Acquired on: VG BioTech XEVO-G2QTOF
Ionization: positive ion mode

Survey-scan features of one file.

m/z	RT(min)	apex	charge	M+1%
130.051	6.37	1.3e2	-	-
293.208	6.37	2.4e2	-	-
197.153	6.37	1.4e2	-	-
293.214	6.38	2.9e2	-	-
155.107	6.38	2.3e2	-	-
511.199	6.38	3.4e2	-	-
544.287	6.39	3.8e2	-	-
544.232	6.39	2.4e2	-	-
449.107	6.39	2.3e2	-	-
158.001	6.39	1.8e2	-	-
538.198	6.39	1.6e2	-	-
566.216	6.41	4.0e2	-	-
113.016	6.41	2.2e2	-	-
537.208	6.41	1.5e2	-	-
616.302	6.42	2.6e2	-	-
111.521	6.42	2.5e2	-	-
277.211	6.42	1.3e2	-	-
481.218	6.42	1.8e2	-	-
566.203	6.42	1.6e2	-	-
690.322	6.43	2.4e2	-	-
130.967	6.43	2.2e2	-	-
169.976	6.43	2.1e2	-	-
529.218	6.43	1.7e2	-	-
470.199	6.43	1.3e2	-	-
165.984	6.43	1.3e2	-	-
94.044	6.43	1.1e2	-	-
163.040	6.43	2.6e2	-	-
634.304	6.43	2.4e2	1	50
307.169	6.43	2.0e2	-	-
158.004	6.43	1.3e2	-	-
89.506	6.43	1.3e2	-	-
153.128	6.43	3.2e2	-	-
90.506	6.43	2.0e2	-	-
171.138	6.43	1.9e2	-	-
532.251	6.43	1.9e2	-	-
139.988	6.43	1.7e2	-	-
499.227	6.43	1.5e2	-	-
655.264	6.43	1.5e2	1	35
674.266	6.43	1.3e2	-	-
537.178	6.43	1.3e2	-	-
689.309	6.44	4.4e2	-	-
125.059	6.44	2.1e2	-	-
276.620	6.44	1.6e2	-	-
635.296	6.44	1.4e2	-	-
148.061	6.44	1.1e2	-	-
674.227	6.44	4.2e2	-	-
595.253	6.44	2.2e2	-	-
567.208	6.44	1.8e2	-	-
169.122	6.45	2.0e2	-	-
710.249	6.45	3.1e2	-	-
184.987	6.45	2.9e2	-	-
742.379	6.45	1.8e2	-	-
223.170	6.45	1.4e2	-	-
197.154	6.45	1.3e2	-	-
517.232	6.46	3.2e2	1	54
169.980	6.46	1.4e2	-	-
537.254	6.46	2.1e2	-	-
531.190	6.46	1.6e2	-	-
547.206	6.46	1.6e2	-	-
295.229	6.47	2.6e2	-	-
505.216	6.47	1.1e2	-	-
425.299	6.48	2.8e2	-	-
443.316	6.49	3.7e2	1	44
419.258	6.49	1.8e2	-	-
691.399	6.49	1.6e2	-	-
171.147	6.49	1.4e2	-	-
692.360	6.49	1.2e2	-	-
530.200	6.50	3.4e2	-	-
246.155	6.50	1.8e2	-	-
635.341	6.50	1.2e2	-	-
619.323	6.52	2.4e2	-	-
154.991	6.52	1.2e2	-	-
621.327	6.52	1.1e2	-	-
199.171	6.53	1.6e2	-	-
293.206	6.53	1.6e2	-	-
153.119	6.53	1.2e2	-	-
509.174	6.53	1.2e2	-	-
153.125	6.53	2.8e2	-	-
491.227	6.54	2.6e2	-	-
355.109	6.54	2.3e2	-	-
443.304	6.54	1.5e2	-	-
443.325	6.54	1.2e2	-	-
110.020	6.54	3.9e2	-	-
255.101	6.54	1.6e2	-	-
197.156	6.54	1.5e2	-	-
470.300	6.54	2.3e2	-	-
223.989	6.54	1.5e2	-	-
90.509	6.54	1.2e2	-	-
163.037	6.55	3.0e2	-	-
553.256	6.55	2.5e2	-	-
184.991	6.55	1.8e2	-	-
355.094	6.55	1.6e2	-	-
135.118	6.55	1.1e2	-	-
169.977	6.57	2.2e2	-	-
142.121	6.57	2.2e2	-	-
185.154	6.57	2.2e2	-	-
110.018	6.57	2.1e2	-	-
295.225	6.57	1.8e2	-	-
197.151	6.57	1.6e2	-	-
297.226	6.58	2.6e2	-	-
154.989	6.58	1.6e2	-	-
355.102	6.58	1.2e2	-	-
111.521	6.58	2.1e2	-	-
158.002	6.58	1.9e2	-	-
293.210	6.58	1.6e2	-	-
188.958	6.58	1.5e2	-	-
139.991	6.58	1.3e2	-	-
279.171	6.58	1.2e2	-	-
90.505	6.59	2.0e2	-	-
300.651	6.60	2.1e2	-	-
253.179	6.60	1.2e2	-	-
326.090	6.62	3.8e2	-	-
546.156	6.62	1.7e2	-	-
566.165	6.62	1.4e2	-	-
148.060	6.62	1.1e2	-	-
316.607	6.62	1.1e2	-	-
556.251	6.63	4.4e2	1	39
529.237	6.63	3.6e2	-	-
551.152	6.63	2.5e2	1	29
316.097	6.63	2.1e2	-	-
332.080	6.63	1.8e2	-	-
538.159	6.63	1.8e2	-	-
465.201	6.63	1.6e2	-	-
171.141	6.63	1.6e2	-	-
546.665	6.63	1.6e2	-	-
149.933	6.63	1.4e2	-	-
558.265	6.63	1.4e2	-	-
550.177	6.63	1.3e2	-	-
491.168	6.64	2.7e2	-	-
1053.383	6.64	2.5e2	-	-
550.141	6.64	2.2e2	-	-
475.174	6.64	2.2e2	-	-
554.246	6.64	1.9e2	-	-
431.185	6.64	1.7e2	-	-
324.597	6.64	1.7e2	-	-
502.274	6.64	1.4e2	-	-
130.049	6.65	1.5e2	-	-
183.140	6.65	1.2e2	-	-
553.237	6.67	1.8e2	-	-
190.957	6.67	1.8e2	-	-
836.417	6.67	1.5e2	1	43
223.985	6.67	1.2e2	-	-
121.102	6.67	1.1e2	-	-
553.257	6.67	2.8e2	-	-
449.107	6.67	2.2e2	-	-
295.229	6.67	1.9e2	-	-
199.167	6.67	1.7e2	-	-
334.091	6.67	1.4e2	-	-
467.222	6.68	1.3e2	-	-
183.136	6.71	1.5e2	-	-
167.140	6.71	1.2e2	-	-
130.966	6.72	1.7e2	-	-
253.184	6.72	1.5e2	-	-
828.382	6.72	1.7e2	-	-
503.214	6.73	2.9e2	-	-
90.505	6.73	2.5e2	-	-
91.504	6.73	1.4e2	-	-
89.506	6.73	1.4e2	-	-
493.182	6.74	2.6e2	-	-
278.634	6.74	1.5e2	-	-
511.200	6.74	1.6e2	-	-
113.016	6.74	1.4e2	-	-
557.258	6.75	1.6e2	-	-
547.197	6.75	1.5e2	-	-
186.957	6.75	1.5e2	-	-
139.990	6.75	1.5e2	-	-
541.225	6.75	4.1e2	-	-
190.958	6.75	1.3e2	-	-
523.204	6.76	1.9e2	-	-
337.273	6.76	1.6e2	-	-
523.216	6.76	3.4e2	-	-
586.286	6.76	3.1e2	-	-
493.186	6.76	2.9e2	-	-
495.208	6.76	2.3e2	-	-
110.523	6.76	1.4e2	-	-
540.225	6.76	1.1e2	-	-
495.188	6.76	2.2e2	-	-
580.177	6.76	1.9e2	-	-
182.985	6.76	1.8e2	-	-
163.041	6.76	2.8e2	-	-
167.143	6.76	1.2e2	-	-
467.241	6.76	1.1e2	-	-
128.950	6.77	2.6e2	-	-
616.293	6.77	2.6e2	-	-
542.225	6.77	1.3e2	-	-
140.994	6.77	1.1e2	-	-
199.169	6.78	2.2e2	-	-
435.255	6.78	2.1e2	-	-
523.225	6.78	1.5e2	-	-
110.023	6.78	1.3e2	-	-
579.174	6.78	4.0e2	-	-
616.286	6.78	2.5e2	-	-
278.641	6.78	1.6e2	-	-
559.253	6.79	2.5e2	-	-
295.220	6.79	1.4e2	-	-
164.038	6.79	1.2e2	-	-
163.039	6.79	3.3e2	-	-
537.187	6.79	1.7e2	-	-
188.961	6.79	1.1e2	-	-
94.046	6.79	1.6e2	-	-
